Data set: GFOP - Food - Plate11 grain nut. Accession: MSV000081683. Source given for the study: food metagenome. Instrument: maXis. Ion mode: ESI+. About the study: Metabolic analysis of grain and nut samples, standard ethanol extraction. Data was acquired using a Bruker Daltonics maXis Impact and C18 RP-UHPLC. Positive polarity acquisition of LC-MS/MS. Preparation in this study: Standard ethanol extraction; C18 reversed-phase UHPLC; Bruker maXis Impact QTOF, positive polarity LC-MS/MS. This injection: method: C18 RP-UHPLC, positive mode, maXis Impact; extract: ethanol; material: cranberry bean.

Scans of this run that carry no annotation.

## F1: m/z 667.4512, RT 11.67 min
{667.4509 / 100, 652.1122 / 4, 355.9174 / 4, 174.0741 / 3}

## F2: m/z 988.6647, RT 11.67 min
{988.6625 / 100, 765.4934 / 4}

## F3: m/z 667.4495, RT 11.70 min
{667.4497 / 100, 665.5556 / 1, 652.1019 / 1, 505.3387 / 1, 467.3170 / 2, 438.2848 / 2, 409.2632 / 1}

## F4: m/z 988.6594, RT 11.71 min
{988.6611 / 100, 986.6832 / 4, 707.4396 / 4, 649.4209 / 4, 475.3008 / 4, 175.1336 / 5}

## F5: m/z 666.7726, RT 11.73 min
{666.7701 / 100, 652.4437 / 7, 496.3250 / 6, 467.8209 / 5, 447.2944 / 5, 117.0891 / 7}

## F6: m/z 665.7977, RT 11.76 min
{663.4588 / 41, 651.7680 / 14, 608.3905 / 20, 607.3940 / 76, 552.3332 / 42, 551.3311 / 77, 505.3352 / 14, 496.2736 / 31, 495.2665 / 100, 467.3060 / 13, 447.2909 / 11, 439.2013 / 16, 438.7881 / 12, 383.1437 / 16}

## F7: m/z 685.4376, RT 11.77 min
{685.4377 / 100, 685.2590 / 1}

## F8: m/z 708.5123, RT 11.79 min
{708.5182 / 3, 665.4617 / 13, 664.4621 / 46, 663.4555 / 83, 609.4014 / 9, 608.3958 / 39, 607.3937 / 100, 553.3409 / 5, 552.3331 / 36, 551.3303 / 87, 497.2807 / 3, 496.2704 / 25, 495.2687 / 61, 440.2060 / 3, 439.2059 / 7}

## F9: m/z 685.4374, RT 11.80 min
{685.4373 / 100}

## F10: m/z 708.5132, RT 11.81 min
{708.5129 / 4, 665.4585 / 8, 664.4578 / 45, 663.4560 / 99, 609.3979 / 8, 608.3961 / 37, 607.3929 / 100, 553.3353 / 8, 552.3332 / 37, 551.3311 / 90, 496.2705 / 24, 495.2669 / 63, 439.2068 / 7}

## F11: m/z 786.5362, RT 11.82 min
{664.4583 / 10, 663.4556 / 20, 608.3965 / 8, 607.3923 / 20, 552.3330 / 6, 551.3300 / 17, 495.2668 / 14, 125.0832 / 33, 124.0871 / 100, 123.0923 / 17}

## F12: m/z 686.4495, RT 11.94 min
{686.4466 / 100, 683.4357 / 4, 671.7945 / 3, 671.4501 / 3, 671.1174 / 4, 615.4939 / 4}

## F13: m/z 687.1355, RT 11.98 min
{687.1364 / 100, 685.4383 / 30, 671.4526 / 2, 670.7733 / 2, 617.5026 / 5, 616.4991 / 11, 615.4971 / 8, 539.3397 / 3, 496.3247 / 2, 467.8122 / 1, 467.3019 / 2, 447.2944 / 2, 380.2424 / 1}

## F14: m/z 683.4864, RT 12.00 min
{681.4210 / 7, 617.5010 / 8, 616.5052 / 34, 615.4984 / 100, 505.3458 / 4, 467.8164 / 5, 438.2895 / 4, 409.7665 / 4, 380.7446 / 5, 117.0869 / 4, 90.9765 / 4}

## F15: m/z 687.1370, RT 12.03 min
{687.1365 / 100, 685.4404 / 24, 617.5015 / 9, 616.5012 / 25, 615.4998 / 17, 554.8796 / 3, 496.3294 / 3, 438.7866 / 3}

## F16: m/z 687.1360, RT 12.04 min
{687.1349 / 100, 685.4426 / 19, 616.5002 / 9, 615.4977 / 4, 496.3212 / 2, 467.3077 / 4, 438.2869 / 2, 409.2679 / 2}

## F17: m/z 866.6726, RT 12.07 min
{866.6718 / 100, 533.3217 / 1}

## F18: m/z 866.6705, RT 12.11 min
{866.6720 / 100, 802.5421 / 4}

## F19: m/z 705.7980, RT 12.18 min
{705.7975 / 100, 690.1235 / 5, 642.5140 / 10, 641.5082 / 25, 423.2669 / 4}

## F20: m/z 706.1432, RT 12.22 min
{706.1376 / 100, 690.4679 / 9, 690.1214 / 6, 641.5153 / 6}

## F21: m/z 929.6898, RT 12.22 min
{929.6870 / 100, 927.6592 / 2, 866.6619 / 1, 652.4633 / 4, 651.4597 / 8, 336.2337 / 1, 335.2193 / 10}

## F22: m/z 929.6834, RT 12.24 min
{929.6857 / 100, 927.6768 / 1, 653.4669 / 1, 652.4621 / 5, 651.4635 / 7, 617.4634 / 1, 595.4775 / 1, 336.2244 / 3, 335.2209 / 12}

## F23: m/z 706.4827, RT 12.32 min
{706.4817 / 100, 641.5192 / 2, 467.3150 / 2, 409.2647 / 3, 389.2448 / 2}

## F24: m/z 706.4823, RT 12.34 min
{706.4804 / 100, 679.4500 / 2, 496.8305 / 2, 496.3328 / 2, 467.3143 / 2, 438.2892 / 2}

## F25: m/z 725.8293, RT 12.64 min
{725.8268 / 100, 685.4377 / 5}

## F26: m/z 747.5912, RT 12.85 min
{747.5905 / 100, 745.5023 / 7, 745.1741 / 8, 744.8264 / 19, 744.4977 / 23, 744.1598 / 16, 352.2206 / 13, 351.2150 / 53}
